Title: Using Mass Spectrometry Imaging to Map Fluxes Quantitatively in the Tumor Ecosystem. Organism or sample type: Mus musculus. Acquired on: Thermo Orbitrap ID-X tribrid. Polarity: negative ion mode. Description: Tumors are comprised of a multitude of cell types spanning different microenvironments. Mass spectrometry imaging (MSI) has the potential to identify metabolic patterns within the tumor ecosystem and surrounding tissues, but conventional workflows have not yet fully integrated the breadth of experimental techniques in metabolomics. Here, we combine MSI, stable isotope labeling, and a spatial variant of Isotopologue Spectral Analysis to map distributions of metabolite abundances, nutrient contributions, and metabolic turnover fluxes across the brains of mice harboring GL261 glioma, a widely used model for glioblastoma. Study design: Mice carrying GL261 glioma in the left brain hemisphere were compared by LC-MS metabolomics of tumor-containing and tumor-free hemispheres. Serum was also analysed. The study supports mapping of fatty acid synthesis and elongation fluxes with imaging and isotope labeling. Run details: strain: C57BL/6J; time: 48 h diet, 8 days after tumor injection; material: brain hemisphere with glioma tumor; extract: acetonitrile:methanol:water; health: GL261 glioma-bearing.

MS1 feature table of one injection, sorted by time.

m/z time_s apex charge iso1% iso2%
147.030 164 4.0e3 - - -
157.016 164 3.8e3 - - -
102.056 164 3.7e3 - - -
160.026 164 2.9e3 - - -
178.051 164 2.8e3 - - -
93.009 164 2.4e3 - - -
156.013 164 2.1e3 - - -
790.544 164 1.9e3 - - -
112.052 166 3.5e4 - - -
133.052 166 2.6e4 - - -
129.039 166 8.1e3 - - -
78.967 166 7.0e3 - - -
88.040 166 5.0e3 - - -
372.971 166 3.6e3 - - -
453.059 166 3.3e3 - - -
400.149 166 2.2e3 - - -
132.049 168 3.4e4 - - -
131.045 168 3.3e4 - - -
83.025 168 1.2e4 - - -
104.043 168 1.1e4 - - -
75.009 168 8.6e3 - - -
93.019 168 3.9e3 - - -
115.076 168 2.8e3 - - -
107.053 168 1.8e3 - - -
124.990 170 1.7e4 1 16 100
91.040 170 3.5e3 - - -
106.981 172 1.8e4 - - -
100.053 172 7.7e3 - - -
306.943 172 3.6e3 - - -
100.986 172 2.2e3 - - -
112.052 174 3.5e4 1 6 -
317.018 174 6.6e3 - - -
258.921 174 4.0e3 - - -
81.953 174 3.5e3 - - -
92.043 174 1.7e3 - - -
95.980 176 3.2e4 1 14 -
201.113 176 1.9e4 1 10 -
298.957 176 1.7e4 1 11 10
193.062 176 6.3e3 - - -
376.935 176 6.3e3 1 23 16
190.052 176 6.0e3 - - -
148.040 176 2.4e3 - - -
299.008 176 2.2e3 - - -
103.039 178 3.2e4 - - -
130.042 178 2.7e4 - - -
129.039 178 1.2e4 - - -
74.024 178 5.7e3 - - -
171.066 178 3.9e3 - - -
138.019 178 2.6e3 - - -
149.047 178 1.9e3 - - -
139.113 178 1.7e3 - - -
94.050 179 3.3e4 - - -
93.001 179 2.3e4 - - -
111.019 179 2.0e4 - - -
91.040 179 1.9e4 1 14 11
71.014 179 8.5e3 - - -
114.030 179 7.4e3 - - -
143.035 179 7.1e3 - - -
99.045 179 1.9e3 - - -
154.947 181 2.0e4 - - -
172.958 181 1.8e4 - - -
113.026 181 1.1e4 - - -
75.008 181 7.9e3 - - -
119.035 181 7.6e3 - - -
99.926 181 5.8e3 - - -
235.954 181 4.7e3 - - -
94.049 181 3.9e3 - - -
100.986 181 2.0e3 - - -
337.898 181 1.8e3 - - -
241.217 181 1.7e3 - - -
114.030 183 3.7e4 1 13 -
111.009 183 1.3e4 - - -
130.931 183 6.9e3 - - -
328.045 183 4.4e3 - - -
333.062 183 2.2e3 - - -
414.877 183 2.1e3 1 30 -
375.081 183 2.1e3 - - -
173.957 183 2.1e3 - - -
95.980 185 3.1e4 - - -
83.025 185 1.5e4 - - -
251.079 185 9.7e3 - - -
369.061 185 6.6e3 1 22 -
79.030 185 3.8e3 - - -
98.025 185 3.1e3 - - -
377.088 185 2.9e3 - - -
378.092 185 2.8e3 - - -
376.085 185 2.3e3 - - -
243.056 185 1.7e3 - - -
127.076 187 6.4e3 - - -
110.025 187 4.0e3 - - -
151.062 187 2.9e3 - - -
102.056 187 2.8e3 - - -
99.045 187 2.8e3 - - -
377.121 187 2.4e3 - - -
173.045 187 2.2e3 - - -
381.135 187 1.9e3 - - -
766.541 187 1.8e3 - - -
376.118 187 1.8e3 - - -
255.228 187 1.8e3 - - -
375.115 187 1.8e3 - - -
143.035 189 1.4e4 1 6 -
146.046 189 9.7e3 - - -
138.041 189 7.7e3 - - -
131.035 189 6.0e3 - - -
101.061 189 5.3e3 - - -
155.002 189 4.7e3 - - -
189.077 189 4.4e3 - - -
265.044 189 2.7e3 - - -
433.041 189 1.9e3 - - -
252.092 191 3.5e4 - - -
191.020 191 3.3e4 - - -
112.985 191 3.1e4 - - -
306.058 191 1.9e4 1 10 -
219.015 191 1.1e4 - - -
314.085 191 8.6e3 - - -
103.038 191 8.3e3 - - -
425.014 191 7.5e3 - - -
123.902 191 6.1e3 - - -
289.068 191 5.3e3 1 19 -
313.081 191 5.0e3 - - -
243.057 191 3.6e3 1 27 -
501.179 191 3.3e3 - - -
279.039 191 3.3e3 - - -
502.180 191 3.1e3 - - -
381.006 191 3.1e3 - - -
115.041 191 2.7e3 - - -
170.997 191 2.6e3 - - -
504.190 191 2.5e3 - - -
115.040 191 2.2e3 - - -
296.091 191 2.1e3 - - -
490.142 191 2.1e3 - - -
225.035 191 2.0e3 - - -
311.169 191 2.0e3 - - -
310.071 191 2.0e3 - - -
158.014 191 2.0e3 - - -
432.037 191 2.0e3 - - -
504.146 191 1.9e3 - - -
112.031 191 1.9e3 - - -
273.071 191 1.8e3 - - -
491.145 191 1.8e3 - - -
249.082 193 3.3e4 - - -
248.079 193 2.1e4 - - -
139.044 193 1.9e4 - - -
99.009 193 1.4e4 - - -
101.024 193 1.4e4 - - -
247.076 193 1.2e4 - - -
246.072 193 8.5e3 - - -
487.133 193 7.7e3 1 25 -
495.159 193 7.3e3 - - -
92.022 193 6.6e3 - - -
494.155 193 6.3e3 - - -
157.013 193 5.7e3 - - -
496.164 193 5.3e3 1 32 37
110.025 193 5.3e3 - - -
135.028 193 4.6e3 - - -
315.088 193 4.4e3 - - -
256.960 193 4.1e3 - - -
312.078 193 4.0e3 - - -
722.350 193 3.9e3 - - -
322.114 193 3.8e3 - - -
493.151 193 3.6e3 - - -
73.029 193 3.3e3 - - -
178.051 193 3.3e3 - - -
492.150 193 3.2e3 - - -
495.117 193 3.1e3 - - -
79.030 193 2.9e3 - - -
387.127 193 2.8e3 - - -
219.090 193 2.7e3 - - -
311.074 193 2.6e3 - - -
500.175 193 2.6e3 - - -
82.030 193 2.6e3 - - -
87.003 193 2.5e3 - - -
154.998 193 2.4e3 - - -
502.183 193 2.3e3 - - -
297.094 193 2.3e3 - - -
503.186 193 2.3e3 - - -
401.083 193 2.1e3 - - -
499.171 193 2.1e3 - - -
171.102 193 2.1e3 - - -
218.030 193 2.1e3 - - -
415.136 193 2.0e3 - - -
114.038 193 2.0e3 - - -
385.119 193 1.9e3 - - -
417.079 193 1.9e3 - - -
327.063 193 1.9e3 - - -
502.993 193 1.9e3 - - -
298.098 193 1.9e3 - - -
127.076 195 3.3e4 1 7 -
146.046 195 1.7e4 - - -
85.029 195 1.5e4 1 7 -
223.103 195 1.5e4 - - -
148.052 195 1.4e4 - - -
189.040 195 1.3e4 1 11 -
222.100 195 1.3e4 - - -
224.106 195 1.1e4 - - -
225.110 195 9.5e3 - - -
221.096 195 8.1e3 - - -
220.093 195 7.3e3 - - -
159.010 195 6.5e3 - - -
147.049 195 5.4e3 - - -
